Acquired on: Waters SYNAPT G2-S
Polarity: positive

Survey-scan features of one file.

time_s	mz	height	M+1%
384	138.965	8.6e1	-
384	122.053	6.9e1	-
385	222.957	3.0e2	-
385	177.123	2.4e2	-
385	154.976	2.2e2	-
385	275.081	2.0e2	-
385	220.930	1.5e2	-
386	207.981	1.9e2	-
386	126.982	1.0e2	-
387	268.908	3.1e2	-
387	197.124	2.7e2	-
387	218.925	1.8e2	-
387	302.077	1.7e2	-
387	235.166	1.5e2	-
387	239.087	1.4e2	-
388	161.090	2.1e2	-
388	92.960	1.5e2	-
388	184.988	1.4e2	-
388	179.986	1.4e2	-
388	233.074	1.3e2	-
389	388.258	3.8e2	-
389	257.097	3.4e2	-
389	416.291	3.1e2	-
389	261.130	1.7e2	-
389	414.279	1.0e2	-
389	163.031	9.7e1	-
390	114.965	4.0e2	-
390	409.189	3.8e2	-
390	130.001	2.1e2	-
390	138.958	1.4e2	-
390	278.098	7.1e1	-
392	166.953	2.0e2	-
392	184.880	1.4e2	-
393	174.181	3.9e2	-
393	135.075	1.9e2	-
393	155.065	1.7e2	-
393	85.022	1.4e2	-
393	178.116	8.2e1	-
394	174.144	3.1e2	-
394	214.916	2.8e2	-
394	229.102	2.8e2	-
394	114.956	2.4e2	-
395	199.147	3.4e2	-
395	430.252	2.7e2	-
395	151.916	2.5e2	-
395	229.138	2.4e2	-
395	182.187	1.8e2	-
395	122.090	1.3e2	-
395	151.069	1.3e2	-
396	149.016	4.4e2	-
396	116.969	3.6e2	-
396	125.980	2.7e2	-
396	260.936	1.0e2	-
398	171.093	4.2e2	-
398	118.059	1.6e2	-
398	157.998	1.5e2	-
399	599.408	3.5e2	-
399	275.147	1.2e2	-
399	136.106	1.0e2	-
399	153.108	6.7e1	-
399	231.085	2.9e2	-
399	312.327	2.8e2	-
399	273.128	2.4e2	-
399	218.928	1.6e2	-
399	134.935	1.2e2	-
400	127.973	2.2e2	-
400	281.097	1.5e2	-
400	95.967	1.3e2	-
400	124.081	1.1e2	-
401	174.144	3.1e2	-
402	140.960	2.3e2	-
402	187.120	2.2e2	-
404	231.120	2.4e2	-
404	115.958	2.3e2	-
404	236.936	1.6e2	-
405	453.217	4.1e2	-
405	118.080	2.2e2	-
405	114.999	1.0e2	-
407	140.989	1.1e2	-
408	209.924	3.8e2	-
408	268.910	3.1e2	-
408	163.035	2.8e2	-
408	220.932	1.1e2	-
409	181.927	3.5e2	-
409	218.115	1.7e2	-
409	192.142	1.5e2	-
409	218.104	1.3e2	-
409	98.979	1.1e2	-
410	413.272	2.6e2	-
410	172.129	2.5e2	-
410	437.244	2.1e2	-
410	182.130	1.5e2	-
410	148.033	1.3e2	-
410	98.963	1.2e2	-
410	211.092	1.0e2	-
411	230.887	3.4e2	-
411	114.084	1.4e2	-
411	131.997	1.4e2	-
411	90.969	1.4e2	-
411	241.880	1.1e2	-
412	138.957	1.7e2	-
412	111.083	1.2e2	-
413	157.078	4.6e2	-
413	190.928	3.4e2	-
413	197.077	1.6e2	-
413	309.938	1.3e2	-
413	100.925	1.2e2	-
414	135.074	2.3e2	-
414	144.075	2.1e2	-
414	173.926	1.8e2	-
414	327.201	1.2e2	-
416	214.914	4.4e2	-
416	126.965	3.6e2	-
416	284.294	3.0e2	-
416	179.058	2.6e2	-
416	161.089	1.4e2	-
416	231.100	1.0e2	-
417	214.138	3.2e2	-
417	136.925	1.8e2	-
417	144.986	1.4e2	-
418	245.133	4.3e2	-
418	124.949	2.7e2	-
418	117.928	1.4e2	-
418	192.944	4.3e2	-
418	301.072	2.7e2	-
419	150.122	2.6e2	-
419	89.934	2.4e2	-
419	218.924	2.3e2	-
419	209.111	1.2e2	-
419	273.130	1.2e2	-
420	137.958	3.5e2	-
420	111.961	3.2e2	-
420	201.106	2.1e2	-
420	76.998	2.0e2	-
420	192.144	1.5e2	-
420	110.002	1.1e2	-
421	334.227	3.9e2	-
421	137.036	2.9e2	-
421	247.889	2.9e2	-
421	334.222	2.1e2	-
421	181.104	2.0e2	-
421	136.915	1.4e2	-
422	182.957	4.4e2	-
422	268.909	3.4e2	-
422	172.971	1.8e2	-
422	223.903	9.1e1	-
422	413.272	3.3e2	-
422	279.863	2.1e2	-
422	144.976	2.0e2	-
422	114.957	2.0e2	-
423	199.144	1.9e2	-
423	222.956	1.9e2	-
423	201.883	1.9e2	-
423	313.905	1.6e2	-
423	183.092	1.5e2	-
423	163.033	9.9e1	-
423	186.997	8.8e1	-
424	125.980	4.3e2	-
424	304.211	3.0e2	-
424	131.923	2.3e2	-
424	167.912	1.9e2	-
424	192.939	1.6e2	-
424	133.078	1.2e2	-
424	115.971	1.1e2	-
424	204.110	9.5e1	-
425	284.236	3.0e2	-
425	312.323	2.0e2	-
426	142.960	3.9e2	-
426	197.124	3.0e2	-
426	114.086	2.8e2	-
427	503.315	4.5e2	-
427	229.137	3.8e2	-
427	284.298	2.7e2	-
427	170.972	2.4e2	-
427	219.893	1.6e2	-
427	158.958	1.9e2	-
427	105.027	1.5e2	-
429	231.117	3.3e2	-
429	117.928	1.7e2	-
430	259.150	3.8e2	-
430	149.017	3.6e2	-
430	97.955	2.9e2	-
430	245.133	1.2e2	-
431	115.958	2.4e2	-
431	139.957	1.8e2	-
431	413.277	1.6e2	-
431	309.940	1.1e2	-
431	173.043	1.0e2	-
432	94.959	3.2e2	-
432	214.137	2.9e2	-
433	92.959	2.4e2	-
433	170.090	2.2e2	-
433	253.105	1.2e2	-
433	55.927	7.1e1	-
434	116.969	3.8e2	-
434	161.089	2.6e2	-
434	95.967	2.1e2	-
434	138.965	1.6e2	-
434	383.265	1.4e2	-
434	150.121	1.2e2	-
435	177.122	1.4e2	-
436	140.993	1.6e2	-
436	138.957	1.3e2	-
437	173.074	3.5e2	-
437	192.144	1.7e2	-
437	131.923	1.1e2	-
437	102.947	1.1e2	-
437	118.080	2.3e2	-
437	133.058	1.7e2	-
437	158.955	1.6e2	-
438	138.983	1.9e2	-
439	182.185	1.8e2	-
439	279.865	1.6e2	-
439	77.031	8.5e1	-
440	613.362	3.9e2	-
440	225.105	2.6e2	-
440	166.954	1.8e2	-
440	135.986	1.6e2	-
442	289.163	3.0e2	-
442	214.918	2.9e2	-
442	293.110	2.1e2	-
442	195.116	1.9e2	-
442	144.985	9.6e1	-
443	231.118	2.2e2	-
443	213.039	1.6e2	-
443	148.035	1.6e2	-
444	236.936	2.0e2	-
444	222.956	1.7e2	-
444	179.912	1.5e2	-
444	95.966	1.4e2	-
445	652.430	4.5e2	-
445	161.007	4.5e2	-
445	230.890	1.7e2	-
445	317.052	1.4e2	-
446	105.947	1.2e2	-
448	140.990	1.9e2	-
448	143.100	1.9e2	-
448	218.926	1.6e2	-
449	177.121	2.8e2	-
449	944.382	2.1e2	79
449	366.141	1.8e2	-
449	192.142	1.4e2	-
450	236.164	4.5e2	-
450	230.887	2.6e2	-
450	140.062	2.4e2	-
450	201.882	2.2e2	-
450	151.916	3.2e2	-
451	111.961	2.1e2	-
451	199.176	2.0e2	-
451	216.126	2.0e2	-
451	97.984	1.9e2	-
451	161.090	1.3e2	-
452	135.074	2.9e2	-
452	172.127	1.8e2	-
452	133.080	1.6e2	-
455	145.029	3.2e2	-
455	199.145	1.9e2	-
456	144.075	2.0e2	-
456	135.038	1.6e2	-
456	258.886	1.1e2	-
458	191.936	4.0e2	-
458	117.085	2.4e2	-
458	195.096	2.1e2	-
458	174.007	1.9e2	-
458	171.094	1.5e2	-
459	219.051	3.0e2	-
459	99.954	1.2e2	-
459	253.139	8.8e1	-
461	245.138	4.3e2	-
461	268.910	3.7e2	-
461	172.972	3.2e2	-
461	261.131	1.9e2	-
463	197.045	2.5e2	-
463	83.042	1.7e2	-
463	179.057	1.6e2	-
465	194.111	4.3e2	-
468	227.123	4.2e2	-
468	140.989	2.6e2	-
468	97.955	2.2e2	-
468	251.124	2.0e2	-
468	201.883	1.6e2	-
468	158.090	1.4e2	-
470	190.929	4.5e2	-
470	105.947	1.4e2	-
472	209.925	3.5e2	-
472	197.123	3.3e2	-
472	171.117	2.6e2	-
472	163.034	2.6e2	-
472	131.924	1.7e2	-
472	124.949	1.4e2	-
474	233.070	3.0e2	-
474	140.063	2.2e2	-
474	107.079	2.2e2	-
474	135.986	2.1e2	-
475	157.079	4.6e2	-
475	89.933	4.0e2	-
477	174.144	2.7e2	-
477	127.973	2.3e2	-
477	117.928	2.0e2	-
479	429.244	2.9e2	-
479	218.925	1.3e2	-
480	211.090	3.8e2	-
480	216.125	3.1e2	-
480	139.001	2.2e2	-
480	198.030	2.0e2	-
480	138.959	1.8e2	-
481	158.956	2.7e2	-
481	208.940	2.3e2	-
481	105.026	1.9e2	-
481	144.074	9.5e1	-
483	199.093	2.1e2	-
483	98.980	1.7e2	-
483	112.962	1.5e2	-
483	177.085	1.4e2	-
484	183.108	4.0e2	-
484	170.092	3.0e2	-
484	209.111	2.5e2	-
484	114.959	2.3e2	-
484	225.106	2.0e2	-
484	414.274	2.0e2	-
484	384.272	1.1e2	-
486	179.084	2.0e2	-
487	199.175	2.3e2	-
487	138.985	2.2e2	-
487	171.057	1.5e2	-
488	317.050	2.5e2	-
490	345.190	2.9e2	-
490	181.104	2.7e2	-
490	284.296	2.2e2	-
490	159.060	2.0e2	-
490	192.142	1.6e2	-
490	97.985	1.3e2	-
490	92.960	1.2e2	-
492	179.060	2.1e2	-
492	167.911	1.7e2	-
494	347.174	3.7e2	-
494	302.077	1.2e2	-
494	231.117	1.0e2	-
495	230.142	3.9e2	-
495	309.230	3.3e2	-
495	178.065	3.2e2	-
495	116.966	2.2e2	-
497	138.982	3.5e2	-
497	274.171	3.1e2	-
497	230.887	2.6e2	-
497	269.099	2.5e2	-
498	197.124	3.0e2	-
498	207.097	2.7e2	-
498	97.955	2.1e2	-
498	186.218	2.0e2	-
498	153.085	1.1e2	-
498	93.967	1.1e2	-
499	138.037	4.3e2	-
499	345.193	2.7e2	-
499	101.958	1.2e2	-
500	139.106	3.1e2	-
500	268.908	2.8e2	-
501	161.055	3.5e2	-
501	109.962	1.8e2	-
501	225.108	1.3e2	-
501	219.893	1.2e2	-
501	291.114	1.1e2	-
502	118.024	4.6e2	-
502	222.122	2.9e2	-
502	383.265	1.4e2	-
505	190.929	4.2e2	-
505	312.326	3.0e2	-
505	308.207	1.4e2	-
506	192.940	3.3e2	-
506	144.074	1.3e2	-
508	174.007	4.3e2	-
508	227.032	2.4e2	-
508	247.891	2.4e2	-
508	109.094	2.3e2	-
510	114.964	3.6e2	-
510	195.095	3.3e2	-
510	217.953	3.2e2	-
510	133.095	2.8e2	-
510	192.142	2.7e2	-
510	119.079	2.5e2	-
510	279.157	2.1e2	-
510	302.080	2.0e2	-
511	153.085	1.7e2	-
511	137.091	1.3e2	-
511	101.932	1.2e2	-
512	219.052	3.7e2	-
512	218.926	2.6e2	-
512	293.173	1.9e2	-
514	284.292	2.7e2	-
514	258.139	1.0e2	-
515	127.025	3.6e2	-
515	254.971	3.3e2	-
515	117.953	2.1e2	-
518	114.959	3.1e2	-
518	179.083	2.9e2	-
518	124.949	2.7e2	-
518	269.134	2.4e2	-
518	163.106	1.4e2	-
519	251.017	4.2e2	-
519	284.236	3.2e2	-
